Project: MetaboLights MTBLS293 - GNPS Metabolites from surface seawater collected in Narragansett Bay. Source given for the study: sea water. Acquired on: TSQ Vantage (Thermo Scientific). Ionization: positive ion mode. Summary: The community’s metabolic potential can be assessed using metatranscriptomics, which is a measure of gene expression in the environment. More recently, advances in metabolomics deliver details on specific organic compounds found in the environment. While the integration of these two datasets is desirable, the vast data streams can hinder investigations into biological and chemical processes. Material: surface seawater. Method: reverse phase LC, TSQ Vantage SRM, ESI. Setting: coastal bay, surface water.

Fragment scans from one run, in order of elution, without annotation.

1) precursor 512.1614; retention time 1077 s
SMALL, <15% at m/z 210.1496, 214.2029, 243.1623, 254.9454, 349.2025, 371.3429, 405.2541, 467.2391, 468.3250, 485.0915.
MEDIUM, 15-50% at m/z 209.1058, 235.1246, 289.1734, 318.9818, 385.1790, 431.3033, 453.2495, 455.3250, 474.1430, 477.3551, 495.0130.
LARGE, >50% at m/z 472.1048.

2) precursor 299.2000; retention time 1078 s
SMALL, <15% at m/z 157.0499, 159.0680, 171.0410, 183.0669, 185.0495, 187.1633, 195.1414, 197.1628, 199.0900, 207.1807, 211.1738, 215.0128, 221.0831, 225.1374, 237.1476, 257.1502, 271.0994.
MEDIUM, 15-50% at m/z 229.1275, 239.1487, 253.1491, 263.1550.
LARGE, >50% at m/z 281.1465.

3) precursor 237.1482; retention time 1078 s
SMALL, <15% at m/z 120.8543, 156.9195, 159.1067, 173.0197, 181.1404, 205.1321.
MEDIUM, 15-50% at m/z 183.0430, 195.0398, 201.0217.
LARGE, >50% at m/z 219.0619.

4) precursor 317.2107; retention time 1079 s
SMALL, <15% at m/z 139.0427, 171.0108, 183.1023, 189.1036, 197.0617, 205.0549, 211.0558, 215.1226, 229.0856, 245.0650, 253.1634.
MEDIUM, 15-50% at m/z 263.1400, 281.1974.
LARGE, >50% at m/z 299.1777.

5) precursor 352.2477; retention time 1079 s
SMALL, <15% at m/z 205.1633, 237.0410, 273.2020, 281.2782, 306.0612, 334.0801.
MEDIUM, 15-50% at m/z 279.0694, 299.1366.
LARGE, >50% at m/z 317.1407, 334.9496.

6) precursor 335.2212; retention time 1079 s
SMALL, <15% at m/z 216.1134, 254.1215, 263.9989, 291.2211, 319.3476.
MEDIUM, 15-50% at m/z 282.2719.
LARGE, >50% at m/z 300.1669, 318.1027.

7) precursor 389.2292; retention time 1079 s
SMALL, <15% at m/z 180.9786, 231.0626, 273.2601, 291.2106, 319.1383, 320.1871, 353.1851.
MEDIUM, 15-50% at m/z 259.0194, 313.1811, 331.0911, 339.1048, 357.1758, 359.1988.
LARGE, >50% at m/z 371.2177.

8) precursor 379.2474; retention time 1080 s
SMALL, <15% at m/z 210.9257, 279.1881, 307.0695.
MEDIUM, 15-50% at m/z 325.2018, 343.1222.
LARGE, >50% at m/z 361.1020.

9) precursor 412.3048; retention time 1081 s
SMALL, <15% at m/z 157.1015, 183.0656, 197.1463, 201.0334, 209.2565, 213.2343, 215.0257, 219.1577, 227.2202, 331.3389, 348.7619, 357.2820, 380.0186, 390.8798, 394.0304.
MEDIUM, 15-50% at m/z 222.9960, 241.0996, 259.0717, 263.2371, 281.3152, 316.9698.
LARGE, >50% at m/z 299.1676.

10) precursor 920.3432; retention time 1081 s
SMALL, <15% at m/z 765.4470, 805.4167.
MEDIUM, 15-50% at m/z 564.5125.
LARGE, >50% at m/z 902.4810.

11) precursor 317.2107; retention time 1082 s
SMALL, <15% at m/z 139.1141, 139.9258, 198.0428, 216.1403, 230.0821, 248.0934, 254.2599, 264.1451.
MEDIUM, 15-50% at m/z 282.1676.
LARGE, >50% at m/z 300.1639.

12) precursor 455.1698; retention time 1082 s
SMALL, <15% at m/z 251.0303, 309.0783, 313.2759, 373.1468, 387.1938, 392.2267, 401.2459, 409.8301, 414.9443.
MEDIUM, 15-50% at m/z 310.1147, 339.2625, 374.2568, 375.0543, 378.7338, 413.0939, 419.1244, 436.9397, 438.2697, 439.1042.
LARGE, >50% at m/z 357.4236, 358.2051, 376.1630.

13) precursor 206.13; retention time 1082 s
SMALL, <15% at m/z 113.9940.
LARGE, >50% at m/z 170.0532.

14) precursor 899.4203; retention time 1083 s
SMALL, <15% at m/z 524.0319, 862.7500.
MEDIUM, 15-50% at m/z 341.2040, 497.9243, 593.3254, 647.6360, 702.6180, 854.1279, 861.3365, 863.3589.
LARGE, >50% at m/z 881.4335.

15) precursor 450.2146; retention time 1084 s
SMALL, <15% at m/z 151.0669, 236.9818, 254.1729, 279.0729, 298.7076, 334.1604, 352.8493, 369.1080, 387.4639, 400.4637, 404.8322, 413.1514, 414.4913, 415.2576, 431.2620, 440.7041.
MEDIUM, 15-50% at m/z 299.2155, 335.0505, 432.3759, 433.0233.
LARGE, >50% at m/z 352.0506, 370.1066.

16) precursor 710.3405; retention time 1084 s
MEDIUM, 15-50% at m/z 223.1639, 233.0208, 244.7853, 284.9715, 435.1474, 439.1004, 441.4539, 545.0953, 595.3944, 646.2849, 647.2855, 651.1910, 652.3694, 666.5795, 668.9940, 688.2402, 691.8416.
LARGE, >50% at m/z 259.0598, 343.1096, 452.4145, 674.2920, 692.7602.

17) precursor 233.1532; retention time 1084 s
SMALL, <15% at m/z 118.8979, 131.0522, 157.0008, 173.1544, 175.0911, 177.0495, 187.0129, 200.0365.
MEDIUM, 15-50% at m/z 145.0497, 189.0954, 190.9823.
LARGE, >50% at m/z 120.9001, 149.0306, 159.0134, 215.1073.

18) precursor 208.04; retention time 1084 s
SMALL, <15% at m/z 71.8933, 82.9520, 97.0925, 113.9545, 137.1347, 152.0308, 162.1017, 164.8651, 180.0095, 186.8395, 193.1817, 195.8946.
MEDIUM, 15-50% at m/z 147.0355, 148.9909, 166.8430, 171.1440, 190.0586.
LARGE, >50% at m/z 170.1319.

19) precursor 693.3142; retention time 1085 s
SMALL, <15% at m/z 382.8430, 385.1486, 419.4191, 521.2590, 538.7627, 565.2429, 589.3724, 608.8221, 651.2815, 661.5834.
MEDIUM, 15-50% at m/z 350.9102, 389.4811, 457.8830, 529.3206, 583.1939, 602.1574, 618.7866, 629.3867, 657.9863, 675.0981, 675.6510.
LARGE, >50% at m/z 657.0497.

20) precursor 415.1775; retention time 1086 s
SMALL, <15% at m/z 190.0922, 199.1186, 215.1478, 253.1793, 302.1365, 379.1696.
MEDIUM, 15-50% at m/z 281.1379, 397.0516.
LARGE, >50% at m/z 299.1552, 317.1377, 335.0690.

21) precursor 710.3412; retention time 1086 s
SMALL, <15% at m/z 263.1184, 344.2550, 351.3092, 418.9990, 455.1215, 485.2613, 550.3618, 563.2111, 661.9497, 692.8924.
MEDIUM, 15-50% at m/z 357.0302, 414.4755, 569.1336, 655.4454, 665.3085, 672.9154, 673.4213.
LARGE, >50% at m/z 675.2049.

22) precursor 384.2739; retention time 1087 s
SMALL, <15% at m/z 181.0030, 232.9743, 239.2816, 245.2337, 251.0173, 277.1378, 283.1325, 295.2318, 318.1448, 321.1320, 339.0018, 348.2603, 359.4043.
MEDIUM, 15-50% at m/z 219.0015, 281.3335, 313.2887, 331.2495, 366.2354, 366.9285.
LARGE, >50% at m/z 299.1091, 317.1705, 349.0531.

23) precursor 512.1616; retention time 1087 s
SMALL, <15% at m/z 263.0426, 352.2787, 353.1280, 360.0478, 405.2765, 431.4196, 434.1129, 477.1221, 502.9531.
MEDIUM, 15-50% at m/z 209.1355, 344.7720, 385.2895, 387.3948, 403.3720, 411.9577, 432.2194, 434.8701, 463.3332, 480.0979.
LARGE, >50% at m/z 399.1401, 471.1324, 494.1017.

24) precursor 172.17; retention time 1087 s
MEDIUM, 15-50% at m/z 116.0040, 130.0502.
LARGE, >50% at m/z 172.1709.

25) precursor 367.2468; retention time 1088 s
SMALL, <15% at m/z 281.2581, 313.2932, 317.2353, 335.2763, 348.2698.
MEDIUM, 15-50% at m/z 299.1151, 331.0793.
LARGE, >50% at m/z 348.9984.

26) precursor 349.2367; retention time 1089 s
SMALL, <15% at m/z 185.2342, 201.0702, 234.9628, 238.9523, 263.3298, 285.0782, 291.1506, 295.1661, 330.6864.
MEDIUM, 15-50% at m/z 281.2203, 313.1722, 317.2544.
LARGE, >50% at m/z 299.1708, 331.2203.

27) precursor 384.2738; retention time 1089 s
SMALL, <15% at m/z 153.0304, 205.2058, 228.8832, 269.0059, 295.2580, 299.2315, 313.2208, 316.8307, 325.2860, 336.7300, 339.1716, 340.0051, 349.3535, 368.0186, 375.8097.
MEDIUM, 15-50% at m/z 300.3222, 311.2640, 318.2305, 331.1792, 332.1562, 349.9432.
LARGE, >50% at m/z 367.0379.

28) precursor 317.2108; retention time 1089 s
SMALL, <15% at m/z 116.9900, 120.9802, 129.0043, 131.0704, 142.9719, 157.0965, 167.0547, 171.1277, 174.9379, 177.0569, 183.1100, 199.0828, 201.1522, 209.0638, 245.0982, 255.2495, 265.0297, 277.1341, 301.9958.
MEDIUM, 15-50% at m/z 227.0709, 283.1072.
LARGE, >50% at m/z 301.1645.

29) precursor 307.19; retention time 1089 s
SMALL, <15% at m/z 140.9912, 263.0875, 271.1193, 274.9770, 290.0676.
MEDIUM, 15-50% at m/z 233.1351, 279.1642.
LARGE, >50% at m/z 289.0677.

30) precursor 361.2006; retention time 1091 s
SMALL, <15% at m/z 144.9879, 147.1442, 205.2158, 215.2433, 223.0532, 233.1786, 251.1070, 278.1837, 279.1464, 297.1874, 305.2917, 311.1232, 329.1331, 342.3782.
MEDIUM, 15-50% at m/z 185.0819, 188.9719, 213.2016, 241.1850, 286.9604, 325.1968.
LARGE, >50% at m/z 269.1423, 343.1557.

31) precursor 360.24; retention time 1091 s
SMALL, <15% at m/z 133.0600, 159.0580, 189.2181, 199.8194, 200.7671, 273.1767, 282.9145, 288.1688, 289.1729, 300.2711, 315.2395, 323.9531, 325.3629, 341.4178, 350.8971, 351.4036.
MEDIUM, 15-50% at m/z 278.2150, 279.2151, 296.8709, 343.1887, 360.2349.
LARGE, >50% at m/z 342.2819.

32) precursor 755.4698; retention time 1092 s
SMALL, <15% at m/z 371.2433, 470.9467, 565.9490, 701.3422, 718.7862.
MEDIUM, 15-50% at m/z 273.2230, 397.2282, 403.3196, 473.1526, 513.3473, 627.3165, 640.4937, 657.4883, 662.7842, 675.2971, 677.6307, 694.3438, 717.3884, 735.5763, 737.0961.
LARGE, >50% at m/z 389.1125, 405.3950.

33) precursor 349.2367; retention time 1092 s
SMALL, <15% at m/z 185.0397, 201.1606, 253.2225, 279.0713, 289.1483, 300.2244, 305.0293, 319.3271.
MEDIUM, 15-50% at m/z 297.0863.
LARGE, >50% at m/z 315.1161, 333.0440.

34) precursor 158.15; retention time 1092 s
SMALL, <15% at m/z 115.9581, 140.0300.
MEDIUM, 15-50% at m/z 116.9071.
LARGE, >50% at m/z 101.9473.

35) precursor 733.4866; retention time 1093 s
SMALL, <15% at m/z 264.1936, 397.1199, 435.0833, 475.1294, 571.9529.
MEDIUM, 15-50% at m/z 249.1681, 405.7350, 421.3623, 477.2122, 505.4476, 561.1259, 567.1431, 640.3490, 675.9030, 695.0867, 695.6278, 696.7856.
LARGE, >50% at m/z 427.3011, 643.2188, 671.5112, 701.2237, 715.1362.

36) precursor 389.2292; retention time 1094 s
SMALL, <15% at m/z 220.2230, 221.2195, 222.2061, 228.2730, 259.1184, 273.1809, 281.0566, 291.1241, 299.2607, 331.3264, 354.3426, 358.0412, 359.0826, 371.2265.
MEDIUM, 15-50% at m/z 219.0351, 274.1107, 292.0938, 319.1733, 320.0968, 340.1018, 360.2732.
LARGE, >50% at m/z 372.1580.

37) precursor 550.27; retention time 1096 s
SMALL, <15% at m/z 327.1615, 443.1150, 443.7409, 485.7985, 508.7849.
MEDIUM, 15-50% at m/z 308.1602, 378.9759, 397.1198, 487.0184, 494.5580, 497.0359, 498.6746, 499.7956, 513.3661, 515.1057, 520.2808, 532.0776, 541.4262.
LARGE, >50% at m/z 325.3470, 533.1719, 533.8919, 540.7361.

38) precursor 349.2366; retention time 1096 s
SMALL, <15% at m/z 187.1075, 282.2841, 296.2766, 299.0640, 304.3804, 306.1250, 331.2058, 332.8448, 341.2435.
MEDIUM, 15-50% at m/z 300.1794, 314.2701, 318.1740.
LARGE, >50% at m/z 332.1969.

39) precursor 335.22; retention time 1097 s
SMALL, <15% at m/z 205.0509, 253.1570, 281.2257, 289.1550, 307.1553.
MEDIUM, 15-50% at m/z 299.1341.
LARGE, >50% at m/z 317.1203.

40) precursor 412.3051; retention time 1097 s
SMALL, <15% at m/z 159.0750, 185.1164, 187.1382, 253.0122, 343.1270, 368.9756, 377.2350.
MEDIUM, 15-50% at m/z 217.0785, 261.1596, 279.0837, 297.0480, 301.1507, 302.1526, 311.3095, 315.0062, 346.7445, 367.9458, 396.2342, 396.9527.
LARGE, >50% at m/z 329.2054, 361.2271, 379.2544.

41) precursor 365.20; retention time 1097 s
SMALL, <15% at m/z 116.9122, 199.0397, 217.1165, 218.9645, 231.0220, 237.1368, 248.9870, 265.1358, 267.2425, 275.2817, 277.0196, 283.1750, 291.3504, 294.8903, 318.9897, 323.7997, 346.2841.
MEDIUM, 15-50% at m/z 311.1723, 329.0364.
LARGE, >50% at m/z 347.0707.

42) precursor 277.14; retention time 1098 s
SMALL, <15% at m/z 117.0449, 149.0774, 213.1056, 217.1157, 231.1592, 235.1885, 245.0748, 249.1095, 277.1371.
MEDIUM, 15-50% at m/z 171.0505, 241.0768.
LARGE, >50% at m/z 259.1222.

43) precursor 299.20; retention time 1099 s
SMALL, <15% at m/z 142.9538, 157.1194, 159.1453, 171.0073, 173.0604, 182.9902, 185.1073, 199.2059, 211.0601, 213.1124, 221.1442, 225.2687, 229.1462, 237.2281, 243.2028, 257.1702, 271.1896.
MEDIUM, 15-50% at m/z 197.0789, 239.0838, 253.1130.
LARGE, >50% at m/z 263.1669, 281.1370.

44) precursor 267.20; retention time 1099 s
SMALL, <15% at m/z 136.9740, 165.1077, 221.1126.
LARGE, >50% at m/z 249.1243.

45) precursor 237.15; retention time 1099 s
SMALL, <15% at m/z 147.1845, 159.1535, 161.1516, 162.9450, 173.0483, 177.0854, 180.9709, 191.1132, 193.0790, 195.0933, 195.9756, 207.0672, 209.1674, 220.1084.
MEDIUM, 15-50% at m/z 183.0926, 201.1707, 205.1181.
LARGE, >50% at m/z 219.0732.

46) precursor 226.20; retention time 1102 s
SMALL, <15% at m/z 82.9001, 84.0717, 126.0261, 143.0736, 144.0934, 184.8744, 208.1780.
LARGE, >50% at m/z 100.0161, 101.0252.

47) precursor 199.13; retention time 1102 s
SMALL, <15% at m/z 68.9014, 78.9677, 80.8873, 94.9214, 100.0001, 106.9998, 110.9538, 114.0501, 128.9960, 130.9554, 171.1148.
MEDIUM, 15-50% at m/z 83.0768, 92.9551, 96.9265, 120.9826, 157.0839, 157.9705, 163.0087, 178.1539.
LARGE, >50% at m/z 149.0409, 166.9843, 181.0550.

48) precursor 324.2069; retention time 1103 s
SMALL, <15% at m/z 289.1036.
MEDIUM, 15-50% at m/z 268.1067, 307.0851.
LARGE, >50% at m/z 269.1194.

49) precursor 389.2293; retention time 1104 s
SMALL, <15% at m/z 211.0637, 219.0878, 221.0842, 259.0201, 289.1100, 301.1665, 315.3331, 331.2762, 339.2399, 343.2542, 346.9557, 348.2528, 353.1324, 379.7765.
MEDIUM, 15-50% at m/z 273.1327, 291.0770, 357.0837, 359.2482.
LARGE, >50% at m/z 319.1454, 371.2118, 389.2307.

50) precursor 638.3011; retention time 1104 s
SMALL, <15% at m/z 344.9851, 362.8470, 431.1695, 449.1248, 591.8682, 603.0307.
MEDIUM, 15-50% at m/z 534.9346.
LARGE, >50% at m/z 620.9626.

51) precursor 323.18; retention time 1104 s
SMALL, <15% at m/z 207.1909, 222.9611, 233.9505, 287.1227.
MEDIUM, 15-50% at m/z 231.0857.
LARGE, >50% at m/z 263.0714, 305.1790.

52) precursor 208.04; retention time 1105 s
SMALL, <15% at m/z 94.9103, 102.9823, 137.0013, 146.0385, 146.9497, 148.0303, 152.1958, 158.1634, 161.0963, 162.1737, 170.1110, 172.1949, 177.9641, 179.2040, 186.7844.
MEDIUM, 15-50% at m/z 148.9289, 166.0473, 180.1393, 195.8906, 199.1188.
LARGE, >50% at m/z 166.8753, 190.0393.

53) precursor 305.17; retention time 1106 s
SMALL, <15% at m/z 98.9709, 151.0681, 189.0815, 206.9889, 232.9916, 235.1924, 249.2195, 261.2693, 262.1978, 277.2035, 289.9715.
MEDIUM, 15-50% at m/z 245.1973, 259.1859, 269.2239, 296.1515.
LARGE, >50% at m/z 287.1023.

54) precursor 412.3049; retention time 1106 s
SMALL, <15% at m/z 152.9301, 183.1200, 203.2599, 210.9850, 215.1544, 229.0681, 273.0920, 323.2736, 330.7768, 371.2166, 376.1222, 376.9433, 395.2838.
MEDIUM, 15-50% at m/z 201.1499, 219.2380, 251.1021, 281.1643, 317.1355, 331.3017, 370.2638, 394.0627.
LARGE, >50% at m/z 299.0957.

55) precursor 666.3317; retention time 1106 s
SMALL, <15% at m/z 562.8813, 586.2549, 620.8956, 629.4172, 647.3107.
MEDIUM, 15-50% at m/z 207.0032, 240.8760, 258.8437, 326.6774, 424.4336, 460.0707, 463.4696, 601.4252, 602.6682, 648.9196.
LARGE, >50% at m/z 345.1306, 431.1181, 449.1774, 516.9688, 534.8464, 648.2005, 657.0137.

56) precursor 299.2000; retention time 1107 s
SMALL, <15% at m/z 128.9608, 159.1854, 171.1724, 185.1095, 186.1381, 190.1644, 197.1357, 200.0279, 229.1908, 230.0026, 236.2448, 237.2079, 239.1097, 240.2599, 243.0134, 254.1933, 255.1282, 263.0184.
MEDIUM, 15-50% at m/z 264.1305, 281.1361.
LARGE, >50% at m/z 282.1313, 283.0395.

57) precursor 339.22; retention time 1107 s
SMALL, <15% at m/z 135.0028, 149.0807, 181.2164, 196.0462, 197.2060, 236.9719, 248.9267, 261.1860, 289.2601, 322.2312.
MEDIUM, 15-50% at m/z 205.0341, 265.2608, 279.1540, 303.1058, 307.2104.
LARGE, >50% at m/z 321.2016.

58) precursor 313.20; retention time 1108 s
SMALL, <15% at m/z 106.9094, 165.0894, 172.9081, 176.9926, 185.1526, 209.0702, 210.9989, 213.1088, 231.1364, 241.0208, 249.0131, 251.1667, 256.9938, 264.3047, 271.2036, 277.1844, 281.1247, 285.2511.
MEDIUM, 15-50% at m/z 253.2466, 263.2459, 267.1751.
LARGE, >50% at m/z 295.1887.

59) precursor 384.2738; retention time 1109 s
SMALL, <15% at m/z 152.9858, 201.1582, 219.2226, 223.0439, 233.2213, 239.3002, 263.0642, 271.2042, 273.2815, 281.1963, 303.3055, 313.3031, 339.0826, 348.1875, 357.3391.
MEDIUM, 15-50% at m/z 251.0585, 321.0638, 331.0146, 348.9432, 366.4073.
LARGE, >50% at m/z 299.1667, 317.1112.

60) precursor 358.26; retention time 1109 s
SMALL, <15% at m/z 339.1360, 340.0967.
MEDIUM, 15-50% at m/z 277.1182, 312.9842.
LARGE, >50% at m/z 294.9785.

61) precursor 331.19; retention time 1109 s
SMALL, <15% at m/z 129.1127, 143.0864, 169.1434, 185.0456, 195.0479, 199.2079, 211.2449, 215.2132, 229.1314, 257.1554, 263.1725, 275.1685, 281.3315.
MEDIUM, 15-50% at m/z 183.1566, 197.1131, 221.1159, 234.9989, 239.1623, 271.2549, 295.1865, 299.1404.
LARGE, >50% at m/z 313.1716.

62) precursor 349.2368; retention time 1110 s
SMALL, <15% at m/z 217.0001, 257.1234, 261.1152, 263.2184, 271.2180, 273.2360, 295.2453, 303.3052.
MEDIUM, 15-50% at m/z 281.0707, 313.0858, 317.1347.
LARGE, >50% at m/z 299.1425, 331.1234.

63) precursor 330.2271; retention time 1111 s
SMALL, <15% at m/z 171.0358, 188.0614, 195.0696, 214.1943, 222.0155, 252.8344, 254.2133, 255.9481, 267.1890, 270.0503, 275.8391, 288.7322, 301.3290, 305.1620.
MEDIUM, 15-50% at m/z 294.1415, 294.9934, 298.3094, 300.1508, 321.3163.
LARGE, >50% at m/z 285.1212, 312.0687, 312.9881.
